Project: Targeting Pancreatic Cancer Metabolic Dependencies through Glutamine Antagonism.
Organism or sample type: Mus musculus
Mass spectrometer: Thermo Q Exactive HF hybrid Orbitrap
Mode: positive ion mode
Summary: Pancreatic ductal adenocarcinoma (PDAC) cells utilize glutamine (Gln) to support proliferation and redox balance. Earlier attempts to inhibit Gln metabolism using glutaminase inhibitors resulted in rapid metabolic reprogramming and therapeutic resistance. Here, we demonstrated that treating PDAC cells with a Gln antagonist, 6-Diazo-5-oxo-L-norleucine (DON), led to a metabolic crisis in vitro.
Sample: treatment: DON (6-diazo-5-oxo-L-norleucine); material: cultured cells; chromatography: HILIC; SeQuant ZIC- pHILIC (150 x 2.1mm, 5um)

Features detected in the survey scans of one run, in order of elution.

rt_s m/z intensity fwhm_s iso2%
474 78.0182 1.1e5 7 -
474 257.0736 5.4e4 19 -
475 366.1862 3.5e4 9 -
476 78.0205 1.0e5 13 -
476 78.0091 7.6e4 5 -
476 78.0309 4.9e4 19 -
476 133.0990 4.4e4 5 -
476 121.9008 4.3e4 22 -
476 314.1704 3.8e4 25 -
477 121.8898 1.3e5 13 -
477 77.9978 1.2e5 7 -
477 121.8670 9.7e4 7 -
477 473.1769 3.7e4 15 -
477 102.1280 3.5e4 13 -
477 250.1019 3.4e4 19 -
479 212.0381 2.3e5 23 -
479 189.0866 4.1e4 11 -
479 100.0396 3.7e4 77 -
480 228.1957 8.4e4 55 -
480 212.1259 5.4e4 13 -
480 77.9872 5.3e4 15 -
480 212.0635 4.4e4 13 -
480 310.2581 3.3e4 24 -
481 417.2441 1.7e5 22 -
481 121.8905 1.3e5 8 -
481 78.0212 1.3e5 11 -
481 121.8683 1.2e5 19 -
481 121.9138 1.1e5 13 -
481 147.9836 6.9e4 23 -
481 278.6121 4.6e4 24 -
483 78.0219 1.1e5 13 -
483 77.9871 4.7e4 32 -
484 77.9985 1.2e5 22 -
484 121.9127 1.2e5 11 -
484 487.5705 7.2e4 22 -
484 78.0330 5.1e4 22 -
484 194.0219 4.4e4 14 -
484 424.1853 4.0e4 41 -
484 195.1223 3.6e4 37 -
484 202.1797 3.6e4 55 -
486 87.0268 1.2e5 15 -
486 77.9992 1.2e5 20 -
486 144.0807 7.6e4 18 -
486 132.0810 5.3e4 15 -
486 212.1421 3.3e4 14 -
487 212.1501 2.4e5 39 -
487 102.0553 2.0e5 15 -
487 121.8696 1.2e5 10 -
487 78.0103 8.5e4 15 -
487 227.0788 8.1e4 18 -
487 187.0712 6.9e4 17 -
487 77.9998 5.9e4 10 -
487 78.0336 5.4e4 16 -
487 89.0424 5.2e4 11 -
487 121.8470 4.0e4 16 -
487 214.1259 3.6e4 88 -
489 121.8914 1.3e5 10 -
489 151.0578 6.8e4 14 -
489 200.0358 6.0e4 15 -
489 157.0783 4.3e4 11 -
489 164.0917 3.9e4 12 -
489 795.6050 3.4e4 43 -
489 121.9364 3.4e4 9 -
489 91.0547 3.3e4 72 -
490 91.0402 2.4e5 15 -
490 215.0936 2.1e5 122 -
490 146.0600 1.7e5 19 -
490 121.8923 1.4e5 11 -
490 157.0714 1.3e5 15 -
490 121.9147 1.0e5 9 -
490 156.0361 1.0e5 18 -
490 121.8707 8.5e4 4 -
490 159.0915 8.3e4 16 -
490 111.0593 7.6e4 15 -
490 150.0244 5.9e4 18 -
490 176.0375 5.9e4 19 -
490 212.8280 5.8e4 22 -
490 108.0602 5.5e4 18 -
490 487.5774 5.5e4 13 -
490 193.0947 5.4e4 29 -
490 77.9887 5.2e4 9 -
490 151.0559 3.8e4 19 -
490 138.0189 3.8e4 17 -
490 212.0579 3.5e4 43 -
490 243.2063 3.2e4 78 -
491 148.0603 2.3e5 16 -
491 118.0653 1.1e5 21 -
491 252.0480 5.7e4 11 -
491 249.0606 3.7e4 21 -
493 121.8899 1.3e5 9 -
493 212.2068 7.0e4 26 -
493 816.6440 5.8e4 20 -
493 170.0599 4.0e4 15 -
493 157.0785 3.9e4 5 -
494 106.0501 1.6e5 13 -
494 83.0610 7.4e4 52 -
495 78.0222 8.5e4 9 -
495 78.0107 7.0e4 10 -
495 212.1319 3.5e4 53 -
496 129.1022 1.1e5 18 -
